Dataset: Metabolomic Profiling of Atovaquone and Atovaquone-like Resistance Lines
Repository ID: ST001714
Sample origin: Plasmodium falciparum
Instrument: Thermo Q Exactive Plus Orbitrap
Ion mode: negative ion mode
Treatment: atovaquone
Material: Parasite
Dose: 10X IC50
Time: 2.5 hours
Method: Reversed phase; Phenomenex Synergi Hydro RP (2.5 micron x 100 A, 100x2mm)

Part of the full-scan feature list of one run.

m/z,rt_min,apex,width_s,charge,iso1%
488.163,17.16,1.3e5,8,1,27
261.134,17.16,1.2e5,9,1,15
615.336,17.16,1.1e5,6,1,29
629.315,17.16,1.0e5,6,1,33
530.173,17.17,4.3e5,5,1,25
338.022,17.17,1.4e5,9,1,10
289.213,17.18,1.2e5,14,1,16
357.029,17.19,6.0e5,6,1,14
279.018,17.19,3.6e5,7,1,13
555.053,17.19,1.9e5,6,1,21
302.234,17.19,1.2e5,10,1,19
573.042,17.19,1.0e5,5,1,30
356.208,17.23,1.6e5,10,1,19
332.262,17.24,3.6e5,7,1,18
379.297,17.24,1.4e5,9,1,24
411.323,17.24,9.6e4,8,1,25
428.313,17.25,3.4e5,8,1,24
352.247,17.25,1.7e5,7,1,20
376.269,17.25,1.0e5,6,-,-
485.433,17.25,9.2e4,6,1,25
266.213,17.26,1.4e5,8,1,20
338.270,17.26,1.1e5,7,1,20
275.205,17.27,1.8e5,11,-,-
284.259,17.27,9.2e4,8,1,20
310.239,17.29,8.9e4,7,1,20
284.187,17.30,4.6e5,9,-,-
299.198,17.30,8.9e4,10,1,16
282.244,17.31,1.6e5,7,1,21
390.151,17.32,2.0e5,15,1,18
330.177,17.32,1.4e5,15,-,-
523.339,17.33,1.6e5,10,1,29
336.180,17.33,1.3e5,15,-,-
502.179,17.33,9.1e4,6,1,30
466.329,17.34,1.6e5,7,1,33
278.116,17.34,1.3e5,8,-,-
402.250,17.34,1.2e5,12,-,-
399.250,17.34,9.9e4,14,1,23
386.255,17.35,5.8e5,11,1,22
439.282,17.35,3.0e5,10,1,29
384.134,17.35,1.8e5,10,1,23
262.121,17.35,1.7e5,9,1,13
284.104,17.35,1.4e5,8,-,-
452.314,17.35,1.2e5,7,-,-
495.308,17.35,1.1e5,7,-,-
408.237,17.35,1.1e5,12,1,27
624.533,17.35,9.4e4,7,1,37
718.397,17.36,7.0e5,5,1,37
288.162,17.36,6.4e5,9,1,18
724.414,17.36,5.9e5,6,-,-
322.133,17.36,4.3e5,10,1,11
324.122,17.36,2.0e5,9,-,-
292.154,17.36,1.8e5,10,-,-
467.313,17.36,1.3e5,9,1,28
464.263,17.36,1.2e5,6,1,25
511.339,17.36,9.8e4,9,1,29
372.240,17.36,9.4e4,23,-,-
413.273,17.36,9.0e4,8,-,-
509.323,17.36,1.3e5,9,1,27
480.308,17.37,3.1e5,5,1,23
413.266,17.37,2.2e5,8,-,-
287.166,17.37,1.8e5,9,-,-
442.282,17.37,1.2e5,7,1,27
289.162,17.37,1.1e5,10,-,-
551.265,17.37,1.1e5,7,-,-
366.140,17.37,8.9e4,11,-,-
471.344,17.38,4.4e5,9,1,27
525.354,17.38,2.9e5,9,1,30
725.417,17.38,2.1e5,6,1,25
483.307,17.38,1.4e5,9,1,31
557.282,17.38,1.4e5,10,-,-
484.339,17.38,1.3e5,8,1,35
540.365,17.38,1.2e5,11,1,34
311.123,17.38,1.1e5,7,-,-
450.298,17.38,1.1e5,7,1,24
436.220,17.38,9.5e4,10,-,-
471.308,17.39,5.0e5,9,1,27
457.328,17.39,3.2e5,10,1,28
549.388,17.39,2.7e5,6,-,-
522.355,17.39,1.9e5,8,1,31
494.324,17.39,1.5e5,6,1,31
393.111,17.40,1.1e5,5,1,20
439.318,17.41,4.4e5,9,1,23
434.303,17.41,1.6e5,10,1,28
423.287,17.42,5.4e5,8,1,24
437.303,17.42,2.2e5,7,1,22
470.324,17.43,1.1e5,14,1,35
445.187,17.43,9.1e4,7,1,22
272.187,17.44,6.2e5,12,1,17
524.371,17.44,9.7e4,13,1,33
403.140,17.44,8.9e4,7,1,24
332.176,17.45,9.5e4,17,-,-
507.344,17.48,5.1e5,8,1,32
442.206,17.48,1.4e5,7,1,27
497.324,17.48,1.0e5,16,1,31
499.303,17.51,4.4e5,7,1,27
275.075,17.51,1.7e5,7,1,13
465.297,17.51,1.6e5,9,1,24
441.298,17.51,1.5e5,18,1,23
481.329,17.52,1.5e5,7,1,26
281.224,17.53,1.1e5,15,1,17
468.345,17.54,3.1e5,9,-,-
568.470,17.54,1.8e5,9,1,35
301.213,17.55,4.9e5,15,1,17
272.151,17.55,3.3e5,12,-,-
298.166,17.55,2.2e5,15,1,16
284.223,17.55,2.1e5,12,1,19
351.266,17.55,1.1e5,8,1,19
287.198,17.55,9.8e4,20,-,-
314.198,17.58,2.3e5,22,1,17
481.293,17.58,1.3e5,7,1,30
359.255,17.59,3.4e5,22,1,19
398.032,17.59,2.1e5,7,1,9
270.135,17.60,6.6e5,6,1,14
318.184,17.62,2.6e5,7,1,19
442.318,17.62,1.4e5,7,1,28
284.187,17.66,2.8e5,7,1,16
510.391,17.66,1.8e5,10,1,34
292.177,17.66,1.8e5,10,1,16
292.192,17.66,1.6e5,9,1,16
282.244,17.66,1.5e5,8,1,20
329.245,17.66,1.5e5,14,1,18
319.216,17.66,9.3e4,10,-,-
283.239,17.67,1.4e5,8,1,16
321.153,17.68,1.3e5,7,-,-
405.283,17.70,5.5e5,6,1,13
583.470,17.70,2.5e5,6,1,31
584.501,17.70,2.0e5,8,1,32
364.268,17.70,1.3e5,6,-,-
459.381,17.70,1.2e5,7,1,25
254.176,17.70,1.1e5,16,-,-
382.258,17.70,2.4e5,7,1,21
362.272,17.70,1.6e5,6,-,-
460.365,17.70,1.5e5,9,1,26
542.454,17.70,1.4e5,9,1,36
601.516,17.70,1.2e5,5,1,35
530.454,17.70,9.6e4,5,1,36
527.407,17.72,3.0e5,9,1,28
347.168,17.73,2.1e5,8,-,-
568.506,17.73,2.1e5,6,1,29
351.033,17.73,1.8e5,6,1,21
567.474,17.73,1.7e5,7,1,27
326.234,17.73,1.6e5,8,1,25
543.401,17.73,1.6e5,7,1,33
585.521,17.73,1.4e5,6,1,44
338.270,17.73,1.4e5,9,1,23
541.349,17.73,1.3e5,7,1,36
526.459,17.73,1.0e5,6,-,-
443.386,17.74,6.0e5,8,1,29
348.164,17.74,4.3e5,9,1,14
511.412,17.74,3.6e5,19,1,31
514.459,17.74,3.2e5,6,1,31
492.417,17.74,1.8e5,6,1,28
350.268,17.74,9.9e4,8,-,-
607.503,17.74,9.2e4,6,1,40
543.438,17.75,4.7e5,6,1,29
591.508,17.75,3.2e5,6,1,43
485.287,17.75,2.3e5,6,1,24
524.407,17.75,1.9e5,7,1,37
549.388,17.75,1.0e5,8,1,31
389.288,17.76,5.3e5,9,1,15
380.248,17.76,3.1e5,8,-,-
508.412,17.76,2.5e5,7,-,-
357.240,17.76,1.4e5,15,1,19
444.370,17.76,1.2e5,7,1,24
344.281,17.76,1.2e5,10,-,-
376.307,17.76,1.1e5,9,1,24
541.386,17.76,9.2e4,6,-,-
527.443,17.77,5.7e5,5,1,32
466.292,17.77,4.2e5,6,1,29
485.360,17.77,3.7e5,5,1,31
402.286,17.77,1.7e5,7,1,21
499.448,17.77,1.5e5,8,1,35
324.143,17.77,1.4e5,8,-,-
348.201,17.78,3.1e5,7,1,12
466.329,17.78,2.6e5,5,1,24
347.204,17.78,1.5e5,7,-,-
324.179,17.78,1.2e5,6,-,-
653.559,17.78,1.0e5,7,1,36
317.208,17.79,2.2e5,7,1,14
354.284,17.79,1.7e5,15,-,-
257.187,17.79,1.2e5,9,-,-
314.270,17.79,1.1e5,10,-,-
352.247,17.79,1.1e5,10,-,-
497.433,17.80,3.1e5,7,1,33
529.422,17.80,2.3e5,11,1,35
471.344,17.81,3.8e5,5,1,27
565.459,17.83,3.6e5,5,1,31
388.271,17.83,2.1e5,6,1,25
295.203,17.83,1.4e5,12,1,17
523.375,17.83,9.0e4,6,-,-
316.213,17.84,5.6e5,6,1,18
272.187,17.84,5.4e5,10,1,17
274.166,17.84,4.5e5,7,1,13
297.182,17.84,2.7e5,10,1,15
264.137,17.84,1.9e5,5,-,-
279.208,17.84,1.8e5,6,-,-
275.187,17.84,1.6e5,8,1,18
355.260,17.84,1.2e5,9,1,23
316.169,17.84,1.2e5,5,-,-
268.192,17.84,1.1e5,8,-,-
454.329,17.84,1.1e5,5,-,-
441.298,17.84,1.0e5,22,1,29
368.244,17.84,9.0e4,7,-,-
326.197,17.85,1.9e5,8,1,16
250.181,17.86,9.2e4,10,-,-
533.394,17.87,1.8e5,5,1,28
452.313,17.87,1.5e5,8,-,-
402.342,17.88,2.2e5,14,-,-
595.444,17.88,1.4e5,5,1,34
456.344,17.88,1.3e5,21,1,25
390.151,17.88,1.0e5,16,-,-
439.318,17.89,3.4e5,6,1,23
385.271,17.89,2.8e5,16,1,23
284.151,17.89,2.2e5,7,1,13
580.433,17.89,1.3e5,7,1,30
294.132,17.89,1.2e5,25,-,-
261.171,17.89,1.2e5,12,-,-
500.334,17.89,1.1e5,7,-,-
469.292,17.90,4.5e5,9,1,29
436.319,17.90,2.1e5,10,1,34
568.470,17.91,3.0e5,9,1,40
434.303,17.92,4.6e5,8,1,28
497.323,17.92,1.6e5,14,1,24
526.386,17.92,1.6e5,16,-,-
284.104,17.92,1.2e5,9,-,-
539.334,17.92,1.2e5,11,-,-
332.176,17.92,9.7e4,15,-,-
638.512,17.92,9.6e4,7,-,-
387.259,17.92,9.2e4,14,-,-
525.374,17.92,9.2e4,16,-,-
457.328,17.93,5.5e5,8,1,23
525.354,17.93,5.0e5,12,1,28
309.151,17.93,3.1e5,12,-,-
300.182,17.93,2.7e5,17,1,18
324.122,17.93,2.3e5,9,1,12
253.192,17.93,2.2e5,10,-,-
480.344,17.93,2.1e5,7,1,29
511.339,17.93,1.8e5,15,1,26
566.454,17.93,1.7e5,16,1,32
322.133,17.93,1.6e5,13,-,-
290.158,17.93,1.4e5,12,-,-
973.548,17.93,1.2e5,7,1,57
436.220,17.93,1.1e5,16,-,-
311.123,17.93,1.1e5,7,-,-
537.355,17.93,9.9e4,15,-,-
481.292,17.93,9.9e4,9,1,27
334.165,17.93,9.4e4,11,-,-
292.154,17.93,9.0e4,10,-,-
444.317,17.94,3.2e5,7,1,13
298.943,17.94,2.6e5,5,-,-
499.302,17.94,9.0e4,9,-,-
523.339,17.95,3.4e5,13,-,-
328.177,17.95,1.9e5,12,-,-
485.323,17.96,6.3e5,6,1,27
272.150,17.96,3.4e5,6,1,16
524.371,17.96,2.8e5,16,-,-
485.340,17.96,2.4e5,9,1,26
540.365,17.96,2.2e5,10,1,28
413.267,17.96,1.5e5,11,-,-
262.121,17.96,1.3e5,14,-,-
529.348,17.96,9.8e4,11,1,32
513.355,17.96,9.4e4,17,-,-
386.255,17.97,4.6e5,13,-,-
538.349,17.97,1.7e5,8,1,29
482.360,17.97,1.3e5,13,1,32
527.370,17.97,1.3e5,16,-,-
521.323,17.97,1.1e5,8,1,28
427.282,17.97,1.1e5,7,-,-
498.355,17.97,9.8e4,13,-,-
274.166,17.98,4.5e5,8,1,16
452.266,17.98,4.1e5,6,-,-
470.324,17.98,3.7e5,12,1,24
294.171,17.98,3.3e5,8,1,18
439.282,17.98,1.4e5,14,-,-
256.228,17.98,1.3e5,8,1,20
493.329,17.98,1.2e5,23,1,33
330.177,17.99,1.2e5,14,-,-
366.263,18.00,2.5e5,8,1,20
345.281,18.00,2.2e5,7,-,-
533.394,18.00,2.1e5,7,1,29
260.150,18.00,1.8e5,12,1,17
303.193,18.00,1.3e5,8,-,-
524.343,18.00,9.9e4,13,-,-
317.208,18.00,8.9e4,8,-,-
510.391,18.01,1.7e5,13,1,27
495.344,18.02,1.5e5,16,-,-
497.360,18.04,1.8e5,11,1,25
499.449,18.04,1.4e5,6,1,28
512.371,18.04,1.4e5,9,1,33
302.234,18.04,9.2e4,7,-,-
489.295,18.06,3.4e5,5,1,27
538.386,18.06,1.2e5,9,1,41
302.178,18.06,9.2e4,5,-,-
346.185,18.07,5.3e5,6,1,14
455.350,18.07,4.6e5,5,1,24
481.329,18.07,4.1e5,5,1,25
483.344,18.07,3.2e5,5,1,23
345.189,18.07,2.7e5,5,1,8
322.164,18.07,2.5e5,7,1,16
400.271,18.07,1.2e5,5,1,19
484.339,18.07,1.1e5,17,-,-
511.375,18.07,9.5e4,7,-,-
390.285,18.07,9.5e4,9,1,24
367.297,18.08,2.8e5,8,1,24
399.287,18.08,1.1e5,6,1,26
522.355,18.09,2.8e5,6,1,28
356.281,18.09,1.0e5,7,-,-
418.264,18.10,2.2e5,5,1,21
295.203,18.10,2.2e5,7,1,20
495.417,18.10,1.7e5,7,1,36
354.265,18.10,1.6e5,7,1,24
506.360,18.10,1.2e5,7,1,28
310.239,18.10,9.9e4,7,-,-
432.279,18.10,9.3e4,4,-,-
481.310,18.10,9.2e4,6,1,35
451.319,18.11,5.5e5,5,1,25
286.239,18.11,3.1e5,30,1,19
344.979,18.11,1.4e5,6,-,-
352.250,18.11,1.2e5,5,1,18
482.324,18.11,1.1e5,5,1,27
369.276,18.11,1.0e5,12,-,-
453.443,18.11,1.0e5,10,1,31
267.172,18.11,1.0e5,11,-,-
340.286,18.11,9.9e4,7,1,25
251.132,18.12,2.9e5,7,1,9
468.309,18.12,2.6e5,8,1,23
328.286,18.12,1.4e5,8,1,23
301.177,18.14,4.9e5,7,-,-
433.151,18.14,9.1e4,5,-,-
313.120,18.14,9.0e4,7,-,-
351.266,18.15,4.4e5,7,1,21
438.287,18.15,1.6e5,5,1,24
452.314,18.15,1.1e5,8,1,25
292.153,18.16,2.6e5,8,1,15
421.308,18.16,2.6e5,7,1,24
520.376,18.16,1.2e5,5,1,28
282.948,18.17,1.4e5,5,-,-
536.371,18.18,2.9e5,8,1,29
335.169,18.19,2.4e5,7,1,11
298.167,18.19,1.7e5,13,1,16
334.173,18.19,1.3e5,7,-,-
478.279,18.19,1.1e5,5,1,29
459.297,18.19,9.9e4,4,-,-
456.297,18.20,2.6e5,6,1,27
439.318,18.20,2.3e5,8,1,24
509.324,18.20,2.2e5,5,1,31
267.208,18.20,2.0e5,8,1,18
333.219,18.20,1.7e5,5,1,22
440.302,18.20,1.5e5,7,1,25
724.414,18.20,1.2e5,5,1,30
352.177,18.20,1.0e5,7,1,17
566.334,18.22,1.3e5,5,1,36
399.203,18.23,2.2e5,7,1,20
473.324,18.23,1.9e5,6,1,24
525.355,18.24,4.9e5,9,1,25
454.329,18.24,2.4e5,6,1,24
528.355,18.24,1.9e5,5,1,28
508.376,18.24,9.3e4,14,-,-
286.166,18.25,4.8e5,13,1,16
337.286,18.25,1.6e5,7,1,20
349.196,18.25,1.4e5,7,-,-
542.381,18.26,2.5e5,5,1,30
597.413,18.26,2.1e5,5,1,31
526.386,18.28,2.9e5,10,-,-
404.227,18.28,1.9e5,7,1,17
403.231,18.28,9.7e4,7,-,-
495.308,18.28,9.1e4,8,1,27
428.313,18.29,2.2e5,10,1,26
307.155,18.29,1.2e5,7,-,-
330.193,18.29,1.2e5,29,1,20
352.213,18.29,1.1e5,16,-,-
356.281,18.29,1.1e5,7,-,-
335.211,18.29,9.2e4,8,-,-
270.244,18.31,2.7e5,36,1,20
301.213,18.31,1.4e5,22,-,-
298.275,18.32,3.5e5,7,1,18
294.244,18.32,1.8e5,7,1,18
255.160,18.33,1.1e5,6,-,-
354.193,18.33,1.0e5,8,-,-
285.182,18.34,1.7e5,7,-,-
334.185,18.34,9.0e4,14,-,-
356.208,18.35,4.0e5,8,1,19
510.392,18.36,1.7e5,17,1,32
937.242,18.37,1.8e5,12,1,59
342.193,18.37,9.9e4,29,-,-
313.214,18.38,4.7e5,9,1,19
540.366,18.38,1.5e5,17,1,31
386.328,18.39,1.1e5,7,1,25
284.151,18.40,2.4e5,7,1,16
311.234,18.40,2.0e5,8,1,18
538.386,18.40,1.9e5,15,1,42
509.360,18.41,4.2e5,14,1,28
483.308,18.41,9.2e4,10,1,28
252.197,18.42,4.5e5,7,1,18
266.176,18.43,4.6e5,14,1,17
267.208,18.43,2.8e5,7,1,15
479.350,18.43,2.6e5,7,1,27
468.117,18.43,1.2e5,13,-,-
269.140,18.44,2.6e5,7,1,17
299.198,18.44,1.7e5,7,-,-
